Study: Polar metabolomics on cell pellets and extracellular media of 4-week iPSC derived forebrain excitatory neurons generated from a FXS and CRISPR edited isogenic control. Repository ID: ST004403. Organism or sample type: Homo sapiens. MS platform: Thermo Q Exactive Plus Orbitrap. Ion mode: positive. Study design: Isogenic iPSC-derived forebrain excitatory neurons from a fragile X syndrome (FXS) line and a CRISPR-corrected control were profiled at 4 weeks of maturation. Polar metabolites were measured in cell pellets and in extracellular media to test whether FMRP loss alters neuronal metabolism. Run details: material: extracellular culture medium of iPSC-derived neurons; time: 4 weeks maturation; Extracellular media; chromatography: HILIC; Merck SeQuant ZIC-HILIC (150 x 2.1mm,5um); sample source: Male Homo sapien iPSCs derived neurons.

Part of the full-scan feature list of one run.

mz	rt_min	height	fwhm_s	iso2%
200.054	5.06	1.1e6	16	-
112.051	5.08	7.5e6	16	12
182.104	5.11	1.7e6	13	-
74.097	5.13	6.4e6	28	-
88.076	5.13	4.8e6	17	-
73.077	5.13	4.1e6	24	-
97.076	5.13	4.0e6	44	-
172.097	5.13	2.5e6	68	-
112.087	5.13	2.5e6	20	-
114.066	5.13	1.4e6	27	-
100.112	5.13	1.2e6	41	-
101.071	5.13	1.2e6	27	-
136.087	5.13	1.1e6	35	-
90.092	5.13	1.1e6	37	-
250.080	5.13	9.4e5	13	-
72.081	5.15	2.2e6	18	-
116.071	5.15	2.1e6	34	-
133.105	5.15	9.0e5	4	-
118.087	5.15	8.7e5	85	-
86.097	5.22	2.0e7	9	-
171.113	5.22	3.2e6	17	-
104.071	5.22	1.2e6	34	-
139.119	5.22	1.1e6	6	-
126.066	5.25	1.1e6	104	-
94.066	5.25	9.8e5	13	-
209.092	5.27	6.5e6	11	-
192.066	5.27	1.9e6	10	-
136.076	5.27	1.0e6	34	-
132.102	5.30	1.0e8	10	-
124.087	5.32	3.3e6	24	-
139.119	5.32	1.7e6	9	-
277.062	5.34	3.6e6	10	-
112.087	5.34	1.8e6	11	-
72.081	5.37	1.9e6	31	-
168.077	5.37	1.7e6	14	-
500.190	5.37	1.1e6	13	-
737.285	5.39	4.8e6	8	15
110.072	5.39	2.8e6	55	-
198.087	5.41	2.1e7	13	-
975.384	5.41	1.2e6	10	-
284.164	5.44	8.7e6	17	-
450.193	5.44	1.2e6	16	-
460.215	5.44	9.5e5	18	-
436.186	5.44	8.5e5	11	-
86.097	5.46	6.1e7	16	-
204.123	5.46	1.0e7	16	-
239.119	5.46	5.6e6	6	-
239.227	5.46	9.4e5	8	-
74.061	5.48	1.2e6	13	-
239.122	5.51	4.1e6	18	-
239.086	5.51	2.5e6	17	-
953.401	5.51	1.8e6	18	-
239.072	5.51	1.6e6	7	-
239.143	5.51	1.5e6	17	-
477.205	5.53	2.2e8	17	7
715.303	5.53	9.5e6	15	17
239.106	5.55	1.6e9	18	5
132.096	5.55	2.6e6	11	-
221.095	5.55	9.0e5	13	-
152.037	5.58	1.3e6	14	-
477.240	5.58	1.3e6	17	-
132.102	5.60	5.2e8	15	-
370.200	5.60	5.2e7	14	4
239.118	5.60	9.8e6	8	-
240.104	5.60	9.1e6	18	-
239.089	5.60	5.7e6	14	-
173.129	5.60	4.4e6	17	-
239.126	5.60	2.8e6	15	-
139.119	5.60	1.4e6	15	-
86.097	5.63	2.7e8	13	-
133.105	5.63	3.4e7	13	-
239.101	5.63	1.7e7	13	-
99.091	5.63	1.4e6	17	-
80.050	5.63	1.3e6	15	-
87.094	5.63	1.1e6	14	-
133.032	5.65	5.4e6	4	-
239.082	5.65	3.0e6	6	-
239.133	5.65	2.7e6	11	-
132.112	5.65	1.4e6	11	-
132.092	5.65	1.3e6	11	-
132.110	5.65	8.8e5	7	-
131.118	5.67	4.9e6	21	-
147.113	5.67	2.5e6	34	-
118.087	5.70	2.6e7	14	-
88.076	5.70	2.9e6	13	-
74.061	5.70	1.1e6	13	-
146.060	5.72	3.4e6	6	-
86.100	5.72	1.3e6	17	-
104.053	5.74	5.6e6	6	-
388.157	5.74	3.3e6	11	-
156.072	5.74	2.0e6	13	-
297.159	5.74	1.2e6	11	-
150.058	5.77	5.6e7	13	5
133.032	5.77	1.9e7	11	5
232.118	5.77	8.9e6	27	-
74.097	5.77	5.6e6	7	-
159.092	5.77	3.1e6	13	-
144.081	5.77	2.0e6	14	-
132.081	5.77	1.7e6	14	-
738.288	5.77	1.3e6	10	-
102.055	5.77	1.2e6	13	-
188.071	5.79	9.6e7	13	1
443.196	5.79	1.7e7	11	4
499.187	5.79	6.9e6	11	10
118.065	5.79	2.3e6	14	-
515.161	5.79	1.0e6	8	-
205.097	5.81	8.2e7	13	-
127.087	5.81	2.4e6	16	-
116.071	5.84	2.3e6	40	-
261.088	5.86	1.2e7	14	5
130.159	5.86	5.0e6	14	-
277.062	5.86	4.6e6	13	8
112.087	5.86	1.6e6	24	-
131.118	5.88	4.5e6	41	-
171.113	5.88	3.2e6	58	-
104.071	5.88	1.1e6	14	-
283.070	5.91	9.2e5	17	-
139.050	5.93	8.2e6	13	-
74.097	5.96	7.1e6	21	-
88.076	5.96	4.8e6	16	-
113.108	5.96	3.4e6	47	-
172.097	5.96	1.9e6	41	-
138.055	5.96	1.6e6	10	37
115.123	5.96	1.5e6	41	-
112.051	5.98	2.2e6	14	-
100.112	5.98	1.2e6	26	-
112.087	6.03	1.8e6	19	-
266.075	6.03	8.7e5	14	-
116.071	6.05	2.1e6	10	-
88.076	6.07	4.7e6	30	-
125.071	6.07	1.1e6	51	-
74.097	6.17	7.3e6	13	-
72.081	6.17	4.4e6	23	-
111.092	6.17	2.4e6	24	-
116.071	6.17	2.0e6	9	-
115.087	6.19	1.1e6	46	-
73.085	6.24	9.9e5	4	-
112.087	6.27	1.5e6	23	-
100.113	6.27	1.3e6	28	-
113.071	6.27	1.0e6	60	-
147.113	6.27	1.0e6	20	-
119.090	6.29	1.0e7	9	-
127.050	6.29	1.5e6	10	-
104.071	6.29	1.4e6	33	-
129.102	6.29	1.1e6	55	-
132.102	6.31	1.0e7	9	-
222.116	6.34	6.7e6	21	5
72.084	6.34	1.5e6	7	-
118.096	6.34	9.9e5	11	-
86.097	6.36	5.7e6	7	-
118.091	6.36	3.2e6	11	-
162.050	6.36	1.5e6	13	-
119.084	6.36	1.3e6	6	-
118.093	6.36	9.5e5	9	-
72.081	6.38	1.8e8	7	-
118.086	6.41	4.4e8	11	-
73.085	6.41	9.0e6	13	-
159.113	6.41	5.6e6	13	-
96.081	6.41	1.6e6	18	-
123.103	6.41	1.2e6	13	-
119.084	6.43	1.9e6	8	-
80.050	6.43	1.1e6	17	-
222.097	6.43	9.5e5	14	-
116.071	6.45	1.8e8	4	1
72.081	6.45	1.8e8	7	-
308.134	6.45	9.0e6	14	-
342.118	6.45	6.4e6	16	-
74.097	6.45	4.9e6	10	-
364.100	6.45	1.6e6	20	-
118.095	6.45	1.2e6	7	-
70.066	6.48	2.0e7	4	-
330.116	6.48	1.2e6	18	-
117.068	6.50	3.0e6	6	-
116.110	6.55	9.2e5	6	-
116.062	6.57	4.9e6	6	-
116.057	6.57	1.6e6	13	-
337.179	6.60	1.9e6	25	-
182.092	6.60	1.9e6	17	-
116.071	6.62	1.9e9	17	-
117.074	6.62	1.1e8	16	-
157.097	6.62	1.1e7	17	-
71.069	6.62	6.7e6	10	-
368.166	6.62	3.2e6	13	-
121.087	6.62	3.1e6	16	-
160.035	6.62	2.0e6	21	-
98.060	6.62	1.3e6	17	-
244.098	6.62	1.3e6	23	-
192.576	6.62	1.2e6	10	-
384.144	6.62	9.3e5	10	-
310.107	6.62	9.2e5	14	-
138.053	6.64	2.4e6	14	-
116.063	6.67	4.0e6	13	-
116.080	6.67	3.8e6	16	-
70.066	6.69	1.0e8	14	-
74.097	6.71	6.3e6	20	-
136.076	6.74	6.5e6	14	-
116.113	6.74	9.5e5	14	-
182.081	6.76	2.2e7	14	-
165.055	6.76	5.5e6	14	-
234.077	6.76	5.4e6	24	-
